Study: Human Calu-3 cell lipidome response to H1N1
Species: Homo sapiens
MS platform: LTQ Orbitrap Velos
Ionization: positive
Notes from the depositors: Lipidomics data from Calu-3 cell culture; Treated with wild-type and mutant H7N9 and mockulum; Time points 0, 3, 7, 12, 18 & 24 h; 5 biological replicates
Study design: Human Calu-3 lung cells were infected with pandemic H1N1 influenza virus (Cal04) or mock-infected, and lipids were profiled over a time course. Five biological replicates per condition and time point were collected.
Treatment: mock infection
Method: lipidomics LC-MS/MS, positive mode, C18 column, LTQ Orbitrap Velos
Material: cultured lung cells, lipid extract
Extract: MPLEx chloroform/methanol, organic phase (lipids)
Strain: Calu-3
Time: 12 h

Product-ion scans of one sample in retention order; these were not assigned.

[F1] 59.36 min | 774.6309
184.005	100
185.030	21
186.032	8
633.565	3
731.603	4
774.622	34

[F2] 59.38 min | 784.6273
184.045	99
488.295	12
601.697	7
604.552	14
622.812	18
725.627	100
726.490	8
741.798	9
756.324	6
765.663	8

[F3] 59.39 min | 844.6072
184.018	12
186.208	4
397.398	3
720.899	3
746.656	10
785.703	100
788.041	3
801.682	4
826.807	12
835.809	5

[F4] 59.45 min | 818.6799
184.070	18
494.328	3
511.530	5
615.573	4
677.599	7
695.583	9
720.810	5
759.568	100
760.805	5
775.567	13

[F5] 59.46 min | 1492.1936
720.659	26
734.695	6
744.738	5
745.710	8
746.682	100
747.683	8
760.677	21
772.724	22
929.882	8
1433.306	4

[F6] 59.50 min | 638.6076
283.227	86
311.248	100
356.313	5
638.604	57

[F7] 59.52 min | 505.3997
95.086	42
108.044	100
125.001	40
207.261	29
214.008	31
221.776	25
248.843	30
446.272	48
470.863	29

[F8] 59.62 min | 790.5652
183.969	100
185.038	37
186.060	11
264.311	4
605.589	22
671.487	3
692.517	4
731.622	8
747.598	24
772.565	3

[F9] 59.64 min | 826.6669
184.012	100
185.030	26
186.113	8
643.633	6
767.659	31
783.750	3

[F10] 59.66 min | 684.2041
149.045	30
221.084	36
225.043	30
239.095	18
285.010	22
299.062	16
341.018	57
355.070	59
359.028	100
429.088	36

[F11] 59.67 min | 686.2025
149.045	57
221.084	52
341.017	49
343.016	52
355.070	53
357.068	61
359.028	91
360.028	52
361.026	100
431.086	46

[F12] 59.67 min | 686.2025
341.075	8
342.005	4
342.977	9
355.098	13
356.142	6
357.030	12
429.095	47
430.083	27
431.083	100
447.156	5

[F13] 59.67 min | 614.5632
133.087	24
176.842	12
205.245	12
243.790	12
264.268	100
265.271	72
266.285	25
296.310	13
567.223	13
582.574	12

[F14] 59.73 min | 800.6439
183.983	100
185.111	15
185.901	6
488.309	9
659.913	4
741.677	6
756.846	3
800.637	17

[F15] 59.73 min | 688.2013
149.045	46
221.084	32
343.015	59
357.068	56
359.031	32
360.028	36
361.026	100
362.027	44
363.024	40
431.087	26

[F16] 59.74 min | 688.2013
221.276	20
299.226	27
301.163	21
344.099	21
357.028	82
430.527	26
431.187	100
433.130	37
433.841	38
669.692	66

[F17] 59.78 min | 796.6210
184.004	29
265.317	4
613.736	8
614.721	6
615.686	7
616.673	17
618.693	5
633.745	3
634.799	5
737.610	100

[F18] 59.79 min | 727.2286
364.318	65
365.347	68
390.360	24
586.692	81
667.365	29
668.558	37
683.752	60
684.608	100
709.471	28
710.592	28

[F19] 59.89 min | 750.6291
183.982	100
184.998	16
186.061	4

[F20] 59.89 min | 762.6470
181.160	4
184.039	100
185.078	14
186.068	4
512.286	4
616.708	12
621.729	3
638.683	12
665.547	4
721.504	6

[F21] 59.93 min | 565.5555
165.042	40
207.243	59
221.128	38
291.327	100
301.204	35
401.998	59
453.168	43
477.011	74
509.150	40
547.584	39

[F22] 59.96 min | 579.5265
135.163	39
164.082	61
181.073	31
239.134	48
265.281	100
267.301	52
455.421	52
456.258	45
505.553	38
561.228	65

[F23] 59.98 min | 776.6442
183.972	100
185.003	27
186.072	13
652.697	8

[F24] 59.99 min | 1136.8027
457.373	18
512.415	9
632.795	8
768.353	27
852.720	13
969.723	16
974.841	9
1066.097	14
1077.149	21
1118.959	100

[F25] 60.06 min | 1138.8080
329.907	33
331.071	28
498.519	29
536.312	24
778.744	27
953.837	24
1003.705	26
1095.225	24
1120.843	100
1122.121	42

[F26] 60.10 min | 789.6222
184.033	100
185.179	14
771.857	9

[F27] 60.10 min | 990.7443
311.355	24
413.314	33
426.109	30
648.715	53
743.640	24
749.719	23
810.613	45
828.850	26
972.840	100
974.566	26

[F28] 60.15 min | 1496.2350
720.578	3
746.649	12
747.689	13
748.673	100
749.634	16
750.659	4
761.706	4
762.677	16
775.675	4
931.818	9

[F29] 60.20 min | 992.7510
388.066	9
389.103	19
390.007	13
426.352	15
774.670	12
809.734	40
810.703	27
933.592	100
934.680	27
974.763	52

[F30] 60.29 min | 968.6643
264.294	11
598.782	9
626.640	98
627.949	12
644.699	100
785.659	10
846.136	17
875.538	12
896.015	22
950.434	46
